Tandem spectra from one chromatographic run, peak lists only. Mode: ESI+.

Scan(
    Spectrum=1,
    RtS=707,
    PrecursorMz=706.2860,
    msms=[(565.279, 999), (566.285, 319), (86.100, 112), (666.358, 110), (567.289, 100), (619.171, 78), (623.252, 71), (352.231, 66), (137.137, 59), (666.914, 59), (290.187, 57), (363.243, 57), (95.077, 55), (394.138, 55), (706.291, 55), (448.154, 50), (625.407, 50), (241.731, 48), (355.772, 48), (558.327, 48), (170.087, 46), (239.238, 46)]
)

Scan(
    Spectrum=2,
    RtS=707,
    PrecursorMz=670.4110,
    msms=[(269.269, 999), (653.466, 949), (460.988, 749), (622.374, 712), (184.076, 599), (447.099, 587), (554.810, 475), (562.292, 475), (197.102, 449), (588.300, 387), (597.445, 387), (177.126, 374), (378.186, 374), (499.244, 362), (631.893, 360), (99.117, 350), (270.306, 337), (481.287, 337), (268.273, 325), (315.194, 325), (540.159, 312), (630.369, 312)]
)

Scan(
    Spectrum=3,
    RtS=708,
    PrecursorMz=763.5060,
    msms=[(463.288, 999), (313.306, 936), (637.403, 765), (101.063, 680), (709.456, 638), (392.286, 553), (393.216, 553), (387.251, 510), (403.471, 510), (259.124, 489), (507.300, 468), (509.740, 468), (681.286, 468), (700.595, 468), (119.086, 447), (191.183, 447), (282.295, 447), (419.272, 447), (577.402, 447), (109.106, 425), (203.061, 425), (697.911, 425)]
)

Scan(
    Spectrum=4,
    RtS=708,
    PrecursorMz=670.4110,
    msms=[(283.263, 999), (670.412, 884), (225.891, 277), (545.348, 236), (613.409, 224), (229.060, 207), (558.399, 189), (493.381, 183), (186.144, 177), (371.197, 177), (653.474, 177), (343.286, 165), (518.339, 165), (565.221, 165), (573.372, 165), (254.128, 154), (613.337, 148), (284.261, 142), (455.761, 142), (414.819, 136), (483.313, 124), (572.422, 124)]
)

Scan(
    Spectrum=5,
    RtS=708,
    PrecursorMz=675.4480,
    msms=[(427.359, 999), (561.325, 690), (572.446, 676), (635.238, 632), (131.116, 558), (192.001, 558), (634.469, 514), (630.387, 500), (59.057, 470), (489.990, 470), (503.290, 426), (577.581, 397), (615.465, 397), (657.426, 367), (419.165, 353), (657.525, 353), (349.260, 323), (577.359, 323), (605.327, 323), (658.415, 323), (328.257, 308), (349.206, 308)]
)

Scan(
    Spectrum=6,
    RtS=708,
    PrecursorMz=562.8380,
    msms=[(523.344, 999), (117.093, 577), (483.385, 484), (271.089, 453), (545.351, 433), (279.186, 422), (546.373, 402), (505.031, 371), (191.104, 350), (439.809, 340), (411.313, 319), (550.397, 309), (375.366, 299), (448.238, 299), (278.184, 288), (546.450, 288), (162.130, 278), (479.265, 268), (518.283, 268), (233.171, 257), (261.189, 257), (355.252, 257)]
)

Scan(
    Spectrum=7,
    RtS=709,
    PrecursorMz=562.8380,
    msms=[(293.200, 999), (283.007, 719), (273.146, 579), (422.296, 560), (313.269, 539), (460.660, 519), (257.092, 500), (321.202, 500), (441.805, 500), (500.333, 500), (435.012, 460), (198.970, 439), (366.409, 439), (368.104, 439), (279.234, 419), (386.269, 419), (523.251, 419), (523.337, 419), (544.118, 419), (545.134, 419), (59.050, 400), (133.087, 400)]
)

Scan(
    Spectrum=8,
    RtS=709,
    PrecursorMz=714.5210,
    msms=[(573.484, 999), (283.259, 848), (255.095, 797), (283.277, 777), (305.217, 737), (574.510, 565), (147.090, 545), (697.499, 484), (224.202, 474), (667.408, 474), (284.259, 424), (355.035, 414), (597.483, 414), (574.489, 371), (595.715, 363), (231.167, 353), (666.434, 343), (284.271, 333), (225.136, 313), (551.494, 313), (559.356, 313), (522.499, 303)]
)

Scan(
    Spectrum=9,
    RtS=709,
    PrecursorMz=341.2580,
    msms=[(301.079, 999), (301.070, 605), (123.116, 523), (163.065, 477), (95.090, 421), (109.106, 351), (256.201, 318), (135.116, 311), (218.191, 296), (69.069, 273), (229.086, 265), (285.219, 258), (188.155, 250), (300.748, 250), (139.056, 235), (208.087, 220), (218.155, 220), (77.042, 212), (285.209, 205), (151.147, 189), (159.083, 189), (257.213, 189)]
)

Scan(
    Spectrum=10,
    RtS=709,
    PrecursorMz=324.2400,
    msms=[(284.296, 999), (177.165, 218), (252.191, 191), (109.103, 188), (240.137, 181), (283.260, 171), (307.240, 160), (227.163, 154), (227.074, 138), (121.062, 135), (135.114, 132), (123.122, 123), (95.087, 117), (250.993, 105), (220.990, 95), (143.109, 80), (298.075, 80), (157.102, 77), (252.170, 71), (152.076, 65), (238.083, 65), (250.971, 65)]
)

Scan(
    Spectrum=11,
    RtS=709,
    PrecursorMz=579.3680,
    msms=[(355.086, 999), (123.118, 662), (546.016, 526), (551.295, 513), (546.382, 500), (133.090, 486), (438.257, 473), (389.268, 405), (205.111, 365), (302.085, 351), (561.442, 351), (511.300, 338), (193.153, 324), (297.201, 311), (491.446, 311), (539.319, 311), (522.255, 297), (267.110, 283), (439.151, 283), (223.120, 270), (561.424, 270), (56.901, 256)]
)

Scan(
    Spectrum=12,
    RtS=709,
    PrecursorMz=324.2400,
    msms=[(284.294, 999), (324.235, 415), (97.102, 287), (284.309, 286), (306.221, 271), (184.122, 189), (238.152, 181), (121.100, 172), (252.185, 164), (242.250, 156), (214.222, 140), (165.048, 136), (268.215, 136), (214.156, 119), (87.044, 115), (123.083, 115), (139.119, 111), (284.262, 107), (83.083, 103), (96.094, 103), (102.089, 103), (279.083, 103)]
)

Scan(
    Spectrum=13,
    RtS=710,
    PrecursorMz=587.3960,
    msms=[(544.418, 999), (554.359, 788), (570.856, 771), (569.512, 754), (547.365, 613), (466.196, 579), (418.252, 561), (299.166, 543), (328.759, 543), (288.046, 491), (554.993, 491), (446.341, 456), (547.233, 456), (560.407, 456), (547.280, 438), (562.871, 438), (415.185, 421), (425.129, 421), (533.211, 421), (559.151, 421), (165.095, 403), (570.293, 403)]
)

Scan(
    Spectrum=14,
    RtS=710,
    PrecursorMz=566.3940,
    msms=[(566.393, 999), (284.271, 564), (175.124, 412), (273.262, 404), (177.170, 351), (479.328, 328), (526.451, 290), (97.067, 282), (326.171, 282), (442.818, 275), (533.335, 259), (301.075, 198), (370.170, 191), (428.347, 183), (555.404, 183), (363.699, 175), (406.336, 175), (101.055, 168), (285.133, 168), (540.336, 168), (242.002, 160), (411.749, 160)]
)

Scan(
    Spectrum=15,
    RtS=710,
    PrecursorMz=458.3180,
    msms=[(417.227, 999), (353.324, 585), (95.081, 525), (239.105, 525), (287.201, 525), (233.163, 476), (422.309, 426), (250.043, 416), (245.230, 377), (200.097, 367), (381.334, 357), (418.237, 337), (273.141, 307), (399.323, 307), (135.121, 287), (399.347, 287), (193.022, 268), (204.887, 258), (97.064, 238), (179.149, 238), (316.019, 238), (399.293, 238)]
)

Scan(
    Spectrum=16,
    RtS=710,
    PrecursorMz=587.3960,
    msms=[(554.872, 999), (554.362, 753), (368.288, 712), (541.439, 561), (554.396, 561), (579.327, 561), (367.181, 507), (512.292, 438), (176.126, 411), (297.184, 397), (559.645, 397), (547.163, 383), (388.361, 356), (555.996, 356), (304.173, 328), (466.390, 328), (527.462, 315), (570.351, 315), (204.117, 301), (334.237, 301), (223.048, 287), (411.806, 287)]
)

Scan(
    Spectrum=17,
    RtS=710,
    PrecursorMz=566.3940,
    msms=[(487.391, 999), (479.307, 615), (526.245, 517), (411.411, 464), (534.018, 384), (504.119, 375), (272.800, 339), (436.136, 339), (484.958, 339), (309.275, 303), (394.122, 303), (194.119, 250), (469.438, 241), (442.803, 232), (479.330, 232), (273.177, 223), (503.410, 205), (508.334, 205), (252.023, 196), (484.219, 196), (527.383, 196), (556.805, 196)]
)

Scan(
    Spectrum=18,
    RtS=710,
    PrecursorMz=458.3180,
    msms=[(417.223, 999), (417.305, 620), (376.270, 597), (175.151, 413), (289.263, 345), (402.311, 345), (417.275, 333), (135.103, 310), (200.036, 310), (234.153, 299), (333.197, 287), (418.367, 287), (166.085, 276), (325.260, 276), (353.318, 276), (395.277, 276), (410.230, 276), (412.323, 276), (131.079, 253), (314.295, 253), (151.078, 241), (373.273, 241)]
)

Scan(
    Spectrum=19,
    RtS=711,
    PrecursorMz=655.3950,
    msms=[(655.397, 999), (628.388, 180), (309.220, 90), (499.389, 86), (556.802, 86), (459.257, 65), (372.140, 63), (605.410, 63), (233.029, 57), (264.200, 50), (575.316, 46), (615.395, 44), (619.021, 44), (292.223, 42), (387.280, 42), (209.141, 40), (297.244, 40), (316.284, 40), (551.031, 40), (585.322, 40), (207.038, 38), (299.075, 38)]
)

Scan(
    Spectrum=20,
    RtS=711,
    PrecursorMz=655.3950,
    msms=[(598.430, 999), (614.375, 861), (356.208, 822), (511.344, 725), (418.902, 607), (213.041, 587), (127.046, 568), (427.228, 568), (455.936, 470), (532.236, 470), (553.306, 450), (636.785, 450), (396.186, 431), (397.228, 431), (637.473, 431), (610.391, 411), (615.300, 411), (127.035, 392), (139.110, 392), (298.719, 392), (418.135, 392), (482.389, 392)]
)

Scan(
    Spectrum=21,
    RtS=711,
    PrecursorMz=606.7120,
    msms=[(480.490, 999), (526.191, 790), (523.355, 746), (173.031, 716), (281.157, 656), (521.350, 641), (523.380, 641), (317.222, 477), (571.450, 447), (597.981, 433), (598.872, 433), (199.113, 418), (521.315, 418), (411.407, 403), (567.417, 388), (330.188, 373), (562.112, 373), (213.152, 358), (221.087, 358), (236.186, 358), (334.311, 358), (502.134, 358)]
)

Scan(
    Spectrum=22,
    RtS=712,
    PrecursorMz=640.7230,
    msms=[(594.473, 999), (394.653, 843), (514.382, 843), (487.024, 823), (156.949, 784), (371.229, 764), (301.090, 744), (598.692, 666), (602.438, 607), (530.389, 588), (601.302, 549), (223.899, 470), (400.238, 470), (559.258, 470), (633.430, 470), (208.883, 431), (600.376, 431), (133.089, 411), (255.065, 411), (295.075, 411), (445.292, 411), (551.227, 411)]
)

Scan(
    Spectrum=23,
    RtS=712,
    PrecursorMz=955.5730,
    msms=[(955.559, 999), (853.711, 50), (573.239, 45), (871.281, 38), (328.830, 33), (938.114, 30), (633.466, 28), (855.568, 27), (546.746, 26), (908.440, 26), (601.368, 24), (610.382, 24), (938.680, 24)]
)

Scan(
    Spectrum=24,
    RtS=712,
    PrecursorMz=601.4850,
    msms=[(292.204, 999), (538.352, 545), (543.430, 502), (542.446, 392), (287.839, 221), (517.274, 214), (293.209, 202), (399.321, 202), (429.275, 202), (490.173, 196), (504.465, 196), (247.883, 178), (583.350, 178), (565.313, 172), (407.129, 165), (252.167, 153), (307.904, 147), (501.318, 147), (542.071, 147), (545.286, 147), (456.037, 135), (473.191, 135)]
)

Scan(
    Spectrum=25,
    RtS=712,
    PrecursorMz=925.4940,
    msms=[(925.490, 999), (441.306, 213), (917.967, 154), (554.368, 112), (903.043, 98), (469.523, 86), (865.475, 83), (366.745, 74), (582.925, 74), (554.464, 71), (810.083, 71), (795.586, 68), (884.998, 65), (393.226, 59), (737.191, 59), (766.299, 59), (876.838, 59), (537.002, 56), (607.365, 56), (608.263, 56), (681.065, 56), (360.140, 53)]
)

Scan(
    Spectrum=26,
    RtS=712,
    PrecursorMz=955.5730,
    msms=[(955.560, 999), (781.711, 188), (591.096, 46), (938.982, 37), (585.368, 35), (862.653, 32), (832.375, 29), (490.183, 28), (752.516, 28), (464.357, 26), (519.147, 26), (521.337, 26), (721.141, 26), (744.968, 26), (839.129, 26)]
)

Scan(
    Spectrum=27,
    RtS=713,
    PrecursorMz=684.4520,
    msms=[(684.449, 999), (255.198, 220), (605.191, 206), (554.359, 119), (368.190, 107), (440.099, 101), (259.163, 99), (406.341, 96), (580.466, 96), (409.238, 78), (98.099, 72), (328.158, 72), (639.460, 72), (256.237, 70), (346.900, 70), (510.848, 67), (545.344, 67), (561.338, 67), (381.463, 64), (235.212, 61), (133.083, 58), (369.935, 58)]
)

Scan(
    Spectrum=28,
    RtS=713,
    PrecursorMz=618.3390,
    msms=[(618.343, 999), (475.799, 699), (513.098, 565), (560.133, 499), (427.270, 472), (416.747, 390), (559.136, 390), (245.080, 339), (465.120, 339), (560.272, 298), (515.181, 277), (568.564, 277), (142.953, 267), (173.131, 267), (360.338, 267), (547.448, 267), (451.360, 257), (310.213, 247), (519.275, 247), (561.132, 247), (583.391, 247), (415.294, 236)]
)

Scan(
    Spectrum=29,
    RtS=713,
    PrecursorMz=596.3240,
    msms=[(411.394, 999), (561.335, 757), (554.369, 447), (301.032, 316), (319.234, 310), (400.273, 211), (449.090, 211), (546.858, 211), (182.151, 199), (575.428, 192), (88.042, 186), (508.388, 186), (545.346, 186), (575.294, 174), (373.231, 168), (526.839, 168), (485.318, 161), (117.074, 155), (298.094, 155), (180.101, 149), (208.136, 149), (282.155, 149)]
)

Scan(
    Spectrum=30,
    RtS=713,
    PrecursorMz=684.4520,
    msms=[(599.333, 999), (458.259, 938), (640.738, 897), (655.427, 632), (430.985, 550), (655.956, 530), (520.047, 510), (284.180, 489), (466.414, 489), (177.116, 449), (261.196, 449), (301.173, 449), (429.330, 449), (437.397, 449), (441.316, 449), (485.238, 449), (170.044, 428), (509.805, 428), (652.140, 428), (655.076, 428), (245.113, 408), (587.346, 408)]
)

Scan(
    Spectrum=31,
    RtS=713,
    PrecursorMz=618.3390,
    msms=[(561.149, 999), (559.131, 996), (265.107, 731), (560.138, 731), (402.993, 680), (319.216, 479), (575.374, 479), (559.299, 441), (601.026, 441), (605.014, 428), (561.130, 425), (231.175, 353), (398.075, 353), (402.274, 353), (435.312, 315), (585.374, 315), (609.956, 315), (132.039, 302), (197.112, 302), (260.079, 302), (514.178, 302), (526.642, 302)]
)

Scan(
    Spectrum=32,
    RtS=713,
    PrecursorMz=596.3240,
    msms=[(545.314, 999), (407.356, 826), (421.931, 826), (494.969, 826), (554.867, 769), (283.271, 749), (501.407, 749), (310.319, 672), (297.170, 634), (273.242, 615), (425.142, 576), (538.285, 557), (538.803, 518), (545.806, 518), (298.114, 500), (155.006, 480), (467.811, 480), (567.505, 480), (165.055, 461), (338.352, 461), (560.365, 461), (281.049, 442)]
)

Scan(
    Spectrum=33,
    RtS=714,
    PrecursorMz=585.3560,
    msms=[(515.348, 999), (555.381, 841), (527.403, 565), (545.341, 539), (130.106, 487), (542.140, 487), (277.229, 434), (435.262, 434), (243.173, 394), (334.219, 381), (470.979, 368), (503.467, 368), (538.263, 368), (539.334, 355), (361.044, 329), (270.195, 302), (523.378, 302), (107.078, 289), (241.020, 289), (260.816, 289), (343.143, 289), (460.211, 289)]
)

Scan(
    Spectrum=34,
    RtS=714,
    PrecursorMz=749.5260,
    msms=[(665.041, 999), (715.977, 610), (689.418, 584), (283.265, 571), (184.072, 545), (483.155, 415), (145.100, 389), (370.234, 324), (159.139, 312), (704.364, 299), (151.911, 272), (449.186, 272), (712.495, 272), (139.107, 246), (195.066, 233), (589.963, 233), (651.431, 233)]
)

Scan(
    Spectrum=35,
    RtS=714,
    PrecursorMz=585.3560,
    msms=[(545.344, 999), (524.390, 885), (510.653, 789), (554.861, 586), (169.047, 501), (523.362, 448), (358.065, 394), (545.355, 382), (133.098, 277), (423.252, 277), (346.349, 266), (456.282, 245), (463.204, 245), (494.438, 245), (357.061, 235), (447.306, 235), (507.270, 235), (534.232, 235), (539.229, 235), (302.167, 224), (359.337, 224), (383.197, 224)]
)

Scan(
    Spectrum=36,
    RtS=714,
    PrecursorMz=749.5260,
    msms=[(322.804, 999), (632.223, 982), (722.489, 912), (184.075, 826), (55.974, 637), (634.078, 620), (662.230, 534), (404.472, 500), (186.087, 482), (479.843, 482), (563.404, 482), (732.516, 482), (191.140, 448), (403.306, 430), (595.476, 413), (250.050, 396), (507.356, 379), (516.159, 379), (544.222, 379), (599.965, 362), (689.501, 362), (691.431, 362)]
)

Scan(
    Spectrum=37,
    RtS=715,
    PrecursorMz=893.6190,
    msms=[(893.612, 999), (428.326, 49), (639.333, 42), (358.067, 41), (857.262, 41), (808.433, 40), (581.274, 39), (537.281, 36), (516.299, 35), (401.222, 32), (883.481, 32), (550.155, 31), (638.237, 30), (420.753, 27), (367.188, 26), (543.832, 26), (717.174, 26), (165.088, 25), (420.263, 25), (594.433, 25), (735.374, 25), (758.272, 25)]
)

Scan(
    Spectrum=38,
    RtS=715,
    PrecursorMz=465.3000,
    msms=[(269.066, 999), (425.295, 893), (319.043, 829), (276.243, 808), (363.261, 744), (211.153, 553), (135.116, 531), (425.268, 531), (238.218, 510), (296.160, 510), (335.834, 510), (367.205, 510), (121.067, 489), (211.142, 489), (280.146, 489), (87.043, 468), (172.989, 468), (287.081, 468), (326.241, 468), (133.086, 446), (360.318, 446), (367.180, 446)]
)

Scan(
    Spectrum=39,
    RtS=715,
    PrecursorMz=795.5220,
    msms=[(624.437, 999), (778.505, 774), (778.538, 774), (437.220, 709), (764.157, 709), (672.961, 548), (357.143, 484), (607.360, 484), (778.410, 468), (784.325, 468), (601.392, 419), (375.241, 403), (647.120, 403), (675.616, 403), (716.424, 403), (618.336, 387), (595.463, 355), (619.462, 355), (662.555, 355), (663.463, 355), (735.030, 355), (223.138, 339)]
)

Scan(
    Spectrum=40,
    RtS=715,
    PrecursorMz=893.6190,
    msms=[(893.617, 999), (551.208, 35), (542.285, 34), (726.542, 23), (825.556, 20), (871.499, 19), (595.202, 18), (662.412, 18), (480.400, 16), (89.059, 15), (333.201, 15), (853.874, 15), (596.851, 15), (847.461, 14), (175.137, 13), (207.079, 13), (441.284, 13), (467.272, 13), (785.458, 13), (847.690, 13)]
)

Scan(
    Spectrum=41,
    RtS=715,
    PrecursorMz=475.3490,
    msms=[(475.345, 999), (418.222, 343), (417.293, 310), (266.169, 297), (414.351, 297), (447.273, 291), (245.073, 231), (339.178, 218), (375.280, 205), (439.333, 205), (280.105, 192), (416.157, 178), (163.087, 172), (271.055, 172), (57.033, 159), (136.036, 159), (388.985, 159), (275.243, 152), (395.228, 152), (255.119, 139), (356.210, 139), (447.251, 139)]
)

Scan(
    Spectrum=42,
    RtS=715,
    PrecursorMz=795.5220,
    msms=[(795.525, 999), (517.374, 100), (184.073, 90), (492.183, 81), (778.545, 63), (739.486, 59), (537.782, 54), (778.520, 54), (777.726, 52), (314.175, 50), (569.314, 50), (761.469, 47), (507.381, 39), (208.134, 37), (559.144, 34), (751.286, 34), (506.945, 33), (659.293, 30), (713.014, 30), (188.099, 27), (681.410, 27), (184.083, 26)]
)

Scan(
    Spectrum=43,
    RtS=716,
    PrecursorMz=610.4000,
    msms=[(221.096, 999), (175.126, 661), (121.963, 615), (216.935, 615), (429.309, 615), (209.089, 523), (550.331, 461), (495.329, 446), (501.217, 446), (425.177, 415), (461.284, 400), (230.972, 384), (552.400, 384), (264.899, 369), (307.103, 369), (525.371, 369), (570.353, 369), (301.080, 338), (313.260, 338), (552.312, 338), (162.047, 323), (330.239, 323)]
)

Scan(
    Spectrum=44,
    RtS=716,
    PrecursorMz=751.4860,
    msms=[(751.480, 999), (744.782, 314), (619.179, 106), (149.096, 86), (692.229, 79), (635.188, 76), (281.268, 67), (611.493, 62), (208.079, 56), (633.439, 56), (564.373, 51), (666.252, 51), (643.348, 49), (670.216, 49), (302.206, 46), (363.199, 46), (711.343, 46), (548.187, 44), (581.299, 44), (686.747, 44), (705.207, 44), (725.387, 44)]
)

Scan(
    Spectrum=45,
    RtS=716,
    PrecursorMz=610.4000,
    msms=[(283.270, 999), (283.257, 714), (331.226, 439), (531.382, 358), (126.052, 204), (330.823, 204), (592.445, 194), (415.389, 179), (284.276, 167), (553.246, 167), (284.265, 148), (326.978, 148), (545.427, 148), (569.406, 148), (149.044, 142), (195.106, 136), (231.215, 136), (374.295, 136), (255.229, 124), (369.126, 124), (594.407, 124), (383.153, 117)]
)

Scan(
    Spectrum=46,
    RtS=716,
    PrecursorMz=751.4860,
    msms=[(751.490, 999), (730.720, 175), (651.669, 98), (319.064, 89), (651.163, 75), (488.313, 73), (521.154, 73), (407.095, 66), (725.471, 66), (338.060, 64), (522.350, 55), (617.128, 55), (461.263, 52), (529.088, 52), (227.103, 46), (250.091, 46), (291.196, 46), (350.197, 46), (395.356, 43), (399.271, 43), (439.225, 43), (689.302, 43)]
)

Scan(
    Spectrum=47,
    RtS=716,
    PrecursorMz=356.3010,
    msms=[(356.297, 999), (213.136, 414), (98.098, 363), (171.084, 304), (189.084, 287), (217.179, 279), (147.026, 262), (167.152, 245), (151.080, 236), (208.214, 236), (163.064, 228), (214.068, 228), (313.278, 220), (296.156, 211), (315.305, 211), (101.963, 203), (105.078, 203), (242.189, 203), (246.145, 203), (255.116, 194), (299.164, 186), (201.063, 177)]
)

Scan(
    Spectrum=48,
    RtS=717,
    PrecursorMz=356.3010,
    msms=[(172.098, 999), (340.220, 908), (56.060, 762), (225.084, 728), (254.109, 711), (242.100, 592), (191.186, 576), (203.105, 576), (338.212, 508), (248.170, 474), (211.885, 457), (312.268, 440), (122.106, 423), (173.029, 423), (213.057, 423), (145.107, 406), (195.004, 406), (137.061, 390), (175.051, 390), (204.094, 390), (241.079, 390), (268.996, 390)]
)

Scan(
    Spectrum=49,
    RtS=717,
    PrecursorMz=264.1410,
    msms=[(249.127, 999), (235.130, 784), (223.975, 518), (209.122, 506), (220.125, 443), (235.144, 417), (83.083, 392), (107.052, 354), (150.095, 354), (109.100, 329), (122.025, 316), (181.092, 316), (123.053, 303), (80.949, 291), (118.064, 278), (207.037, 278), (249.071, 278), (150.045, 265), (175.132, 265), (67.053, 253), (120.028, 253), (135.115, 253)]
)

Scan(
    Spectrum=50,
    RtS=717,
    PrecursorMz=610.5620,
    msms=[(283.270, 999), (283.256, 805), (255.231, 451), (267.161, 352), (284.273, 318), (97.068, 273), (312.292, 218), (134.108, 193), (185.186, 139), (321.074, 129), (493.071, 129), (301.073, 124), (567.418, 124), (274.224, 119), (427.131, 119), (277.200, 114), (485.225, 114), (571.402, 114), (466.461, 109), (527.336, 109), (571.351, 109), (117.093, 104)]
)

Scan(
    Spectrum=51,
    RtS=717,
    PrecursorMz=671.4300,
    msms=[(589.443, 999), (175.154, 976), (482.293, 910), (651.030, 888), (459.284, 777), (300.300, 754), (388.193, 710), (627.422, 688), (242.097, 644), (363.156, 622), (395.922, 622), (392.172, 599), (443.739, 599), (636.523, 577), (456.277, 555), (663.479, 555), (445.183, 533), (137.103, 510), (313.282, 510), (382.224, 510), (133.080, 488), (629.380, 488)]
)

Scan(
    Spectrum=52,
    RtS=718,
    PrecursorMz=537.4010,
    msms=[(85.109, 999), (397.385, 891), (136.055, 877), (297.064, 675), (133.084, 608), (397.360, 554), (158.993, 446), (415.154, 446), (520.173, 446), (471.371, 391), (342.312, 378), (187.120, 364), (496.302, 351), (151.095, 338), (443.046, 324), (532.320, 324), (236.030, 311), (252.195, 311), (183.060, 284), (251.163, 284), (282.054, 284), (302.286, 284)]
)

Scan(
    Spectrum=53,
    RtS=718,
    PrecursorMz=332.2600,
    msms=[(96.098, 999), (193.170, 869), (294.213, 826), (296.193, 826), (138.092, 803), (116.061, 608), (194.160, 608), (95.086, 565), (190.081, 565), (315.133, 565), (110.104, 543), (113.963, 543), (123.121, 543), (92.061, 521), (237.161, 521), (286.247, 521), (135.115, 500), (315.226, 500), (215.170, 478), (69.071, 456), (111.082, 435), (208.125, 435)]
)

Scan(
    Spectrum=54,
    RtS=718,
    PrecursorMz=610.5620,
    msms=[(283.263, 999), (610.567, 976), (255.240, 344), (283.253, 316), (311.296, 262), (383.170, 215), (552.007, 214), (592.145, 205), (367.193, 192), (421.249, 183), (565.314, 170), (304.203, 165), (377.306, 152), (140.074, 129), (391.255, 129), (229.074, 125), (245.179, 125), (504.678, 125), (573.428, 120), (584.393, 116), (214.150, 112), (483.355, 112)]
)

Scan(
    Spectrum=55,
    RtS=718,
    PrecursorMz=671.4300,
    msms=[(671.440, 999), (631.359, 41), (511.333, 40), (140.094, 37), (298.255, 37), (425.154, 35), (669.512, 33), (635.419, 30), (133.087, 29), (655.445, 29), (322.047, 27), (666.037, 27), (523.354, 25), (177.108, 24), (319.288, 23), (631.411, 23), (633.375, 23), (500.349, 23), (169.109, 22), (256.105, 21), (546.335, 21), (653.607, 21)]
)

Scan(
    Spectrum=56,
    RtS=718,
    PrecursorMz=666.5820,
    msms=[(283.262, 999), (309.273, 621), (137.138, 267), (69.073, 153), (310.285, 137), (310.296, 129), (648.665, 99), (628.444, 88), (318.255, 78), (284.284, 73), (284.268, 70), (425.161, 70), (550.855, 70), (602.056, 70), (284.301, 67), (284.089, 65), (511.030, 62), (631.448, 62), (648.347, 60), (82.073, 57), (95.085, 57), (281.227, 57)]
)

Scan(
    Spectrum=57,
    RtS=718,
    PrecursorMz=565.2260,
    msms=[(442.799, 999), (503.257, 740), (521.251, 640), (441.826, 437), (441.791, 403), (267.268, 352), (268.267, 352), (442.192, 323), (441.808, 298), (96.093, 280), (162.003, 266), (432.368, 259), (251.164, 216), (521.269, 216), (548.428, 216), (506.223, 208), (138.066, 201), (168.148, 201), (480.000, 194), (479.172, 187), (487.415, 187), (367.199, 180)]
)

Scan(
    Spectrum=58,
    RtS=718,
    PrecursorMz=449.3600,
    msms=[(367.189, 999), (367.203, 293), (368.193, 233), (409.251, 231), (409.269, 205), (350.265, 125), (408.235, 99), (369.194, 78), (160.980, 66), (234.158, 64), (142.927, 61), (133.087, 59), (367.009, 59), (282.082, 57), (408.257, 57), (409.166, 57), (223.168, 54), (432.173, 54), (369.300, 52), (326.190, 50), (409.201, 50), (110.111, 47)]
)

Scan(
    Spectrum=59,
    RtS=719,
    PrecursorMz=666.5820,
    msms=[(283.260, 999), (309.276, 695), (283.271, 682), (309.287, 448), (636.913, 277), (222.094, 234), (390.366, 231), (284.259, 224), (630.534, 145), (310.295, 142), (621.401, 135), (189.156, 129), (643.402, 119), (466.334, 115), (541.428, 115), (288.773, 112), (536.070, 109), (484.111, 105), (396.922, 96), (627.427, 92), (310.275, 86), (321.084, 86)]
)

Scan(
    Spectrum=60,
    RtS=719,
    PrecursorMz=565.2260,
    msms=[(293.700, 999), (268.267, 763), (442.806, 616), (309.248, 553), (211.148, 544), (320.234, 473), (524.387, 401), (547.255, 401), (199.157, 366), (267.260, 357), (503.233, 357), (477.270, 348), (268.280, 343), (265.175, 303), (173.142, 294), (292.210, 268), (165.168, 259), (275.094, 259), (502.403, 259), (466.273, 250), (71.092, 232), (241.053, 232)]
)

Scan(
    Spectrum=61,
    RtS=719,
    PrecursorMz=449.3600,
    msms=[(367.201, 999), (367.179, 599), (368.196, 466), (409.256, 362), (142.936, 237), (85.100, 164), (377.325, 123), (421.133, 104), (409.200, 100), (133.087, 96), (415.358, 96), (89.061, 92), (403.231, 87), (303.286, 83), (413.826, 65), (378.269, 62), (408.258, 58), (391.281, 56), (293.189, 54), (409.356, 54), (173.092, 50), (259.183, 50)]
)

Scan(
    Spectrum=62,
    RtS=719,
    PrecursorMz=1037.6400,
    msms=[(1037.625, 999), (1019.927, 21), (952.745, 18), (627.314, 16), (487.140, 12), (744.505, 12), (996.973, 12), (704.434, 11), (921.541, 11), (999.380, 10), (716.014, 9), (855.402, 9), (654.658, 8), (686.446, 8), (692.435, 8), (794.518, 8), (981.469, 8), (420.200, 7), (576.780, 7), (757.999, 7), (366.826, 7), (373.180, 7)]
)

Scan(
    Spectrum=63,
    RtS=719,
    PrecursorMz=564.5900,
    msms=[(441.797, 999), (542.875, 489), (267.266, 401), (521.262, 333), (298.354, 302), (134.064, 265), (442.800, 229), (530.308, 219), (120.077, 208), (97.102, 203), (309.287, 203), (524.278, 203), (342.215, 172), (308.290, 167), (403.971, 167), (491.319, 140), (137.064, 135), (479.266, 130), (525.254, 125), (267.276, 123), (269.092, 120), (460.970, 120)]
)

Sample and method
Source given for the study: cover crops
Preparation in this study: Root exudates analyzed by UPLC coupled to Xevo G2-XS Q-TOF mass spectrometer in fast DDA mode.
Sample: material: root exudate
Study: CoverCrop RootExudates LCMS/MS DDA
Accession: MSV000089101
